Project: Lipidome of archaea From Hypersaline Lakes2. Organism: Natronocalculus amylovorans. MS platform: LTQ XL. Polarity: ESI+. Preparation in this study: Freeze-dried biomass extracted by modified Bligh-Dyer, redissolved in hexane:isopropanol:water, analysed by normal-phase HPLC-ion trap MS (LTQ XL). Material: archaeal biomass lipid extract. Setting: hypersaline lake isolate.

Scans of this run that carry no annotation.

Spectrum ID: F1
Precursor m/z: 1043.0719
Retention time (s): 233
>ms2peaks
232.953 <1000>, 290.861 <921>, 328.263 <734>, 348.908 <919>, 386.740 <492>,
406.825 <855>, 464.998 <696>, 473.724 <615>, 502.534 <528>, 676.967 <472>,
763.445 <582>, 788.269 <426>, 846.282 <472>, 904.338 <422>

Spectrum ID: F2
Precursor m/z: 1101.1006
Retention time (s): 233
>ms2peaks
232.958 <1000>, 290.796 <934>, 349.065 <594>, 406.936 <586>, 465.046 <823>,
473.552 <731>, 502.435 <756>, 531.710 <979>, 560.545 <604>, 618.586 <924>,
734.710 <769>, 790.165 <642>, 792.700 <650>, 821.609 <609>

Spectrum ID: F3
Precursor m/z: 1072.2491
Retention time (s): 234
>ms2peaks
233.001 <1000>, 291.084 <770>, 357.301 <510>, 386.680 <608>, 407.110 <546>,
473.529 <434>, 502.659 <544>, 560.696 <494>, 619.136 <452>, 672.147 <431>,
677.250 <422>, 705.902 <444>, 730.186 <448>, 821.306 <438>

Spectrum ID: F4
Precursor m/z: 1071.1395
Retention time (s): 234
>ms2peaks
233.097 <1000>, 290.901 <953>, 299.305 <498>, 348.939 <483>, 464.955 <594>,
473.415 <621>, 531.885 <705>, 560.821 <679>, 589.664 <814>, 672.132 <787>,
730.213 <497>, 734.510 <565>, 788.322 <707>, 792.314 <527>

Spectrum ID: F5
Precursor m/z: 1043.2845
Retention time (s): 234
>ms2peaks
233.024 <1000>, 270.704 <469>, 291.159 <543>, 299.298 <428>, 348.894 <535>,
386.653 <659>, 406.975 <484>, 465.085 <429>, 473.755 <403>, 502.773 <546>,
531.571 <389>, 560.950 <557>, 672.263 <402>, 734.504 <446>

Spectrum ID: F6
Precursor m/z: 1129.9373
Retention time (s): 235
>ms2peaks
232.894 <788>, 270.173 <708>, 290.836 <957>, 299.374 <1000>, 357.435 <723>,
407.168 <698>, 444.515 <815>, 502.682 <727>, 560.618 <852>, 589.643 <690>,
618.521 <707>, 647.577 <695>, 672.162 <647>, 792.645 <893>

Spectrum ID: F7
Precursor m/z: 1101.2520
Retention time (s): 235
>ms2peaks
233.017 <1000>, 291.168 <873>, 348.957 <792>, 444.661 <859>, 464.994 <731>,
502.938 <784>, 531.683 <893>, 614.127 <685>, 618.592 <860>, 647.852 <914>,
672.083 <745>, 732.343 <712>, 763.599 <715>, 821.828 <613>

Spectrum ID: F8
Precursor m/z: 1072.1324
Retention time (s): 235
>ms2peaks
233.088 <1000>, 290.997 <963>, 348.992 <779>, 407.022 <576>, 464.892 <642>,
473.687 <625>, 502.839 <541>, 531.899 <482>, 560.775 <787>, 730.227 <465>,
734.660 <446>, 763.600 <470>, 792.750 <517>, 904.206 <427>

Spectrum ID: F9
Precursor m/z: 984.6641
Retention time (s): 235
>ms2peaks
232.999 <1000>, 261.993 <351>, 291.004 <604>, 348.915 <364>, 406.930 <723>,
464.922 <364>, 473.742 <357>, 502.805 <467>, 531.648 <630>, 560.442 <453>,
589.529 <429>, 618.755 <432>, 676.510 <499>, 730.187 <423>

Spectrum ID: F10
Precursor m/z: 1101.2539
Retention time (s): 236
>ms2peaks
233.093 <866>, 290.991 <967>, 349.038 <554>, 357.420 <612>, 386.696 <562>,
444.691 <844>, 473.811 <795>, 502.592 <606>, 531.832 <554>, 560.884 <1000>,
589.666 <555>, 618.670 <548>, 647.833 <610>, 847.950 <549>

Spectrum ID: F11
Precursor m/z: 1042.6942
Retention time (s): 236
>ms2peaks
232.911 <1000>, 290.907 <889>, 299.356 <691>, 348.872 <839>, 357.303 <781>,
406.983 <978>, 473.505 <758>, 502.736 <720>, 531.609 <792>, 560.690 <724>,
618.711 <914>, 676.609 <663>, 734.796 <693>, 788.092 <700>

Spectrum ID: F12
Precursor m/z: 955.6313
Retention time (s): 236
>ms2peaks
233.071 <1000>, 291.001 <659>, 348.893 <564>, 406.870 <727>, 415.419 <423>,
444.739 <529>, 464.875 <429>, 473.755 <494>, 502.685 <460>, 531.776 <454>,
589.798 <458>, 618.461 <385>, 676.551 <461>, 763.294 <367>
